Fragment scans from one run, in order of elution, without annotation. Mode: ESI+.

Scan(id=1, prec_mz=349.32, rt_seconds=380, mass_to_charge=np.array([135.1003, 221.1580, 235.2249, 247.1093, 249.1636, 261.2790, 273.0269, 275.0681, 287.1495, 289.0431, 290.2097, 291.1948, 293.2122, 303.1899, 305.1519, 306.1038, 311.1931, 313.1924, 317.1943, 319.2614, 321.2451, 331.2658]), y=np.array([258, 999, 97, 165, 107, 83, 148, 132, 142, 259, 66, 110, 51, 51, 469, 57, 78, 244, 959, 98, 54, 832]))

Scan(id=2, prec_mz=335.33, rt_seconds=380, mass_to_charge=np.array([207.2031, 233.1282, 235.1794, 247.1024, 259.0462, 275.2394, 276.8951, 279.0776, 290.9961, 297.1968, 299.2398, 303.1121, 304.2768, 317.2455, 318.2087]), y=np.array([179, 73, 46, 146, 51, 176, 551, 46, 991, 44, 183, 999, 72, 331, 77]))

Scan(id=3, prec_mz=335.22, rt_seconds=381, mass_to_charge=np.array([207.0991, 209.1967, 233.1254, 236.8516, 247.0840, 259.1443, 261.2210, 263.0441, 275.2125, 276.9827, 291.0165, 299.2385, 303.2197, 307.1216, 317.2997]), y=np.array([196, 61, 98, 57, 49, 54, 96, 45, 136, 452, 738, 111, 999, 40, 455]))

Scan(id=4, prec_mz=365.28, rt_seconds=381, mass_to_charge=np.array([125.9911, 185.0628, 203.1213, 221.2327, 223.2045, 237.2079, 247.1797, 262.2424, 265.2096, 291.2855, 293.1485, 303.2751, 305.2615, 306.2695, 307.3074, 321.2599, 329.2997, 333.2525, 334.2282, 335.3456, 347.3061, 348.2825]), y=np.array([103, 771, 999, 56, 54, 268, 101, 301, 53, 139, 62, 74, 350, 71, 378, 243, 164, 856, 143, 140, 619, 87]))

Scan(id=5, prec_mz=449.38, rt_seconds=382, mass_to_charge=np.array([234.9568, 237.0585, 303.2042, 305.1253, 321.2401, 335.2836, 345.2309, 361.2991, 375.2865, 387.3196, 389.2160, 390.3514, 391.2565, 405.2812, 406.3580, 411.4201, 413.2794, 417.2744, 418.3239, 419.2157, 431.2681, 432.3029]), y=np.array([936, 999, 42, 61, 316, 49, 64, 105, 99, 136, 208, 89, 147, 320, 45, 128, 80, 938, 98, 92, 743, 85]))

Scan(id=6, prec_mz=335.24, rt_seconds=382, mass_to_charge=np.array([207.1616, 261.1811, 273.1461, 275.1833, 277.0509, 279.1826, 291.0628, 299.1467, 303.2113, 317.1285, 318.2282]), y=np.array([144, 104, 48, 195, 634, 50, 851, 110, 999, 342, 75]))

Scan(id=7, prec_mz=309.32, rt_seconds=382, mass_to_charge=np.array([221.1473, 235.2054, 237.0177, 245.2539, 249.2017, 251.2933, 265.1580, 273.1376, 277.2364, 278.2615, 291.1407]), y=np.array([85, 63, 66, 44, 141, 89, 220, 50, 999, 85, 186]))

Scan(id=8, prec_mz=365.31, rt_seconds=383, mass_to_charge=np.array([126.1172, 185.0999, 203.0973, 209.1367, 237.1452, 243.1858, 262.2443, 263.2820, 277.1596, 291.1854, 303.1269, 305.2854, 319.3654, 321.2651, 327.2593, 329.2536, 333.3057, 334.2415, 335.3793, 337.0991, 347.1845, 348.3968]), y=np.array([50, 581, 821, 60, 248, 50, 457, 114, 125, 73, 138, 265, 63, 211, 85, 234, 999, 204, 57, 75, 578, 80]))

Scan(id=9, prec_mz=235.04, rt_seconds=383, mass_to_charge=np.array([81.0690, 161.0260, 162.9918, 175.1295, 179.1731, 181.1155, 182.0361, 191.1255, 203.1456, 207.0371, 217.0763, 218.9358]), y=np.array([217, 46, 69, 262, 138, 56, 56, 493, 999, 178, 796, 65]))

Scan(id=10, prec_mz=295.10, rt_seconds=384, mass_to_charge=np.array([166.9705, 181.1483, 182.1354, 191.1752, 207.1411, 209.2529, 219.1896, 221.1768, 222.2377, 233.2944, 235.0703, 237.0945, 251.0960, 253.2411, 259.1376, 263.1532, 276.2300, 277.2277]), y=np.array([68, 90, 43, 47, 214, 68, 83, 184, 40, 76, 315, 370, 130, 61, 195, 999, 47, 421]))

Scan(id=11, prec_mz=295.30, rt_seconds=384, mass_to_charge=np.array([163.0367, 179.2076, 183.2055, 191.2112, 193.1423, 195.0482, 207.2182, 208.1752, 219.2213, 223.2831, 230.9058, 235.1309, 237.1872, 249.2412, 251.1633, 257.2901, 259.2405, 263.1345, 264.2373, 267.1645, 277.2471, 278.2571]), y=np.array([49, 60, 47, 78, 89, 67, 199, 55, 58, 97, 43, 579, 809, 123, 189, 63, 235, 999, 63, 71, 851, 83]))

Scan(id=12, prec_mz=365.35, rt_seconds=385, mass_to_charge=np.array([126.0237, 185.1395, 203.1127, 204.1490, 235.2782, 237.2392, 265.2827, 277.2769, 289.1333, 291.0870, 303.2157, 305.1408, 307.3716, 309.2856, 315.3114, 321.1656, 322.3095, 329.1388, 333.2126, 334.1776, 347.2364, 348.2441]), y=np.array([91, 628, 999, 69, 51, 305, 52, 68, 59, 115, 89, 329, 616, 56, 117, 329, 89, 90, 879, 166, 682, 114]))

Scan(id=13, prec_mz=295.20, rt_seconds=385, mass_to_charge=np.array([193.1964, 207.0349, 221.1616, 223.1317, 225.2814, 235.1727, 237.1226, 247.3002, 249.1443, 251.2036, 259.2071, 263.1741, 265.2630, 277.1154, 286.0007]), y=np.array([69, 97, 114, 56, 56, 281, 340, 44, 114, 80, 141, 999, 44, 450, 67]))

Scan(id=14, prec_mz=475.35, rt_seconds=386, mass_to_charge=np.array([249.2391, 347.2561, 363.3642, 372.2824, 387.1826, 399.1532, 401.3399, 413.3392, 415.2908, 416.4695, 417.2111, 430.8006, 431.4039, 439.2850, 443.2932, 444.2747, 445.4157, 447.3478, 457.3800, 458.3314]), y=np.array([64, 258, 69, 43, 94, 70, 98, 60, 128, 42, 93, 83, 283, 78, 560, 130, 89, 49, 999, 166]))

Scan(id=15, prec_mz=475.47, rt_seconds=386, mass_to_charge=np.array([344.3656, 347.2460, 362.3473, 371.2198, 387.3308, 399.2439, 413.2721, 415.4361, 417.0456, 425.3123, 429.2931, 431.1361, 432.4244, 437.2300, 439.2112, 443.2662, 444.3948, 445.3714, 457.3705, 458.4655, 466.4812, 475.4756]), y=np.array([64, 269, 257, 64, 57, 79, 83, 124, 108, 84, 69, 492, 150, 68, 115, 753, 179, 60, 999, 289, 69, 584]))

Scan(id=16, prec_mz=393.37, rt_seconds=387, mass_to_charge=np.array([231.0667, 249.1908, 263.1731, 265.2182, 279.1367, 290.2848, 305.0468, 317.2000, 319.3286, 321.3226, 331.2399, 333.3250, 334.6505, 335.2922, 349.0714, 355.2308, 357.2557, 361.2750, 362.2466, 363.2821, 375.2517, 376.2769]), y=np.array([79, 48, 51, 260, 59, 60, 97, 64, 101, 68, 140, 307, 109, 410, 583, 53, 168, 999, 89, 65, 513, 88]))

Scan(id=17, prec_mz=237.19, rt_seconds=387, mass_to_charge=np.array([82.9625, 129.0634, 134.9722, 139.0240, 159.0389, 163.0551, 177.0508, 178.9402, 181.0428, 193.0484, 195.0840, 201.2018, 205.1269, 206.1355, 207.2411, 209.2081, 219.1873]), y=np.array([79, 75, 90, 48, 63, 55, 288, 364, 58, 155, 67, 49, 999, 79, 132, 155, 555]))

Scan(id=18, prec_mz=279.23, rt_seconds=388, mass_to_charge=np.array([137.1098, 149.0927, 153.1687, 167.1150, 177.1636, 191.0992, 197.0691, 202.9839, 205.1512, 207.1661, 211.2074, 218.8945, 221.2690, 233.2144, 235.0113, 236.8243, 241.1510, 243.1410, 247.1726, 261.2546, 262.0287]), y=np.array([59, 53, 75, 55, 49, 61, 40, 54, 66, 64, 61, 167, 205, 196, 287, 72, 40, 122, 999, 599, 48]))

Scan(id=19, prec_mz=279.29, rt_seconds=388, mass_to_charge=np.array([121.1637, 149.1654, 166.9985, 191.1852, 195.0946, 205.1839, 207.1156, 208.9988, 217.1947, 219.1546, 221.0903, 233.2531, 235.0594, 236.2696, 237.1080, 243.1494, 247.1215, 249.2181, 251.2962, 261.2545, 262.1574, 270.3257]), y=np.array([45, 55, 158, 197, 82, 60, 64, 49, 46, 282, 260, 70, 491, 54, 65, 140, 999, 146, 139, 608, 87, 56]))

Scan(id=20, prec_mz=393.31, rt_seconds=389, mass_to_charge=np.array([209.2011, 265.1196, 290.3395, 291.1782, 293.2732, 305.2816, 307.3126, 329.2441, 331.2794, 333.2956, 335.2556, 336.7563, 349.0464, 350.1721, 357.2467, 361.1884, 363.1172, 375.2443, 376.3585]), y=np.array([46, 305, 180, 43, 54, 127, 45, 63, 42, 279, 391, 54, 805, 47, 221, 999, 58, 774, 65]))

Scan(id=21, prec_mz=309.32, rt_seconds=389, mass_to_charge=np.array([221.1808, 235.2524, 249.0849, 251.2087, 265.1566, 273.0906, 277.1962, 291.2292]), y=np.array([49, 63, 198, 65, 192, 91, 999, 226]))

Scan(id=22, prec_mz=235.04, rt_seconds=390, mass_to_charge=np.array([81.0106, 109.8682, 142.8138, 157.9767, 163.0495, 164.0038, 175.1512, 177.1902, 179.2028, 191.1669, 192.0858, 193.0751, 199.1406, 203.1816, 206.0746, 207.1422, 217.0604, 221.1772, 227.1947]), y=np.array([393, 119, 83, 40, 52, 90, 89, 165, 115, 426, 101, 92, 159, 999, 54, 173, 712, 76, 62]))

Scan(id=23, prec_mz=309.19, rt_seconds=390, mass_to_charge=np.array([209.1020, 221.2321, 245.2138, 249.2551, 251.1517, 265.1316, 273.3237, 277.2458, 291.2169]), y=np.array([61, 74, 81, 139, 155, 129, 82, 999, 207]))

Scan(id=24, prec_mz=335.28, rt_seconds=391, mass_to_charge=np.array([207.2142, 231.1720, 233.1878, 235.1475, 247.1976, 261.3120, 262.2440, 263.1943, 271.3029, 275.1849, 277.0209, 279.1753, 289.1809, 291.0453, 299.2797, 303.1884, 305.3009, 307.2834, 317.2995]), y=np.array([277, 41, 47, 42, 93, 50, 52, 91, 47, 123, 621, 59, 51, 999, 139, 936, 113, 83, 373]))

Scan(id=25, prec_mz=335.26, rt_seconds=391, mass_to_charge=np.array([207.1350, 233.1542, 235.0538, 247.1062, 259.1520, 261.2466, 275.1982, 277.0789, 279.0462, 289.2217, 291.0375, 299.2657, 303.1954, 305.2048, 317.1609]), y=np.array([159, 84, 48, 56, 56, 84, 124, 407, 61, 41, 819, 107, 999, 56, 303]))

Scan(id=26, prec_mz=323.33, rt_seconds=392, mass_to_charge=np.array([195.0972, 209.1616, 221.1800, 235.1102, 243.0302, 247.2277, 249.0996, 251.2480, 263.2919, 265.1742, 277.3251, 279.2758, 285.0648, 287.2027, 291.1921, 292.1098, 293.3025, 305.1947]), y=np.array([96, 57, 94, 110, 55, 156, 226, 122, 260, 180, 79, 154, 83, 175, 999, 48, 47, 357]))

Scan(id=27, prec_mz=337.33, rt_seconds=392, mass_to_charge=np.array([155.0310, 177.1686, 181.2076, 209.2308, 235.1917, 248.0547, 249.2034, 251.2932, 261.2964, 263.2651, 275.2367, 277.1904, 279.0133, 291.2212, 293.0762, 301.2106, 305.2291, 307.1837, 309.3171, 319.3010, 320.3297]), y=np.array([45, 63, 52, 64, 72, 55, 136, 66, 65, 161, 100, 308, 267, 91, 383, 201, 999, 115, 57, 385, 127]))

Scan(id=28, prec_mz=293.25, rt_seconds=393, mass_to_charge=np.array([165.1248, 191.2460, 205.1866, 216.8951, 219.1969, 221.0669, 231.2020, 233.1808, 235.1099, 249.2259, 257.2336, 261.1154, 262.2451, 263.2927, 265.1077, 275.2129, 276.2697]), y=np.array([83, 105, 56, 53, 140, 50, 112, 172, 185, 244, 194, 999, 72, 120, 80, 535, 108]))

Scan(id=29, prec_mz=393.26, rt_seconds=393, mass_to_charge=np.array([265.2307, 287.1145, 291.0803, 303.3562, 305.2539, 317.2794, 319.2960, 331.3362, 333.3279, 335.2707, 347.3202, 348.9944, 349.8560, 357.2745, 361.2990, 363.3824, 375.1884]), y=np.array([132, 46, 59, 40, 128, 63, 62, 130, 200, 360, 41, 492, 49, 188, 999, 65, 408]))

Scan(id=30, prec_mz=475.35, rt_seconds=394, mass_to_charge=np.array([249.2201, 347.3522, 362.1838, 363.2583, 373.2162, 387.2123, 399.2594, 401.3755, 411.3655, 413.3206, 415.3322, 416.5094, 417.2407, 430.6752, 431.3392, 432.4233, 439.4502, 443.2505, 444.3423, 445.3783, 457.3302, 458.3890]), y=np.array([70, 330, 299, 71, 65, 103, 123, 102, 85, 179, 205, 116, 73, 156, 420, 111, 131, 847, 150, 83, 999, 240]))

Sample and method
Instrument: LTQ XL
Sample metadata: method: LTQ XL; run type: blank
Data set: SIO Pierwater Marine DOM extract by PPL Resin
Keywords: Marine DOM
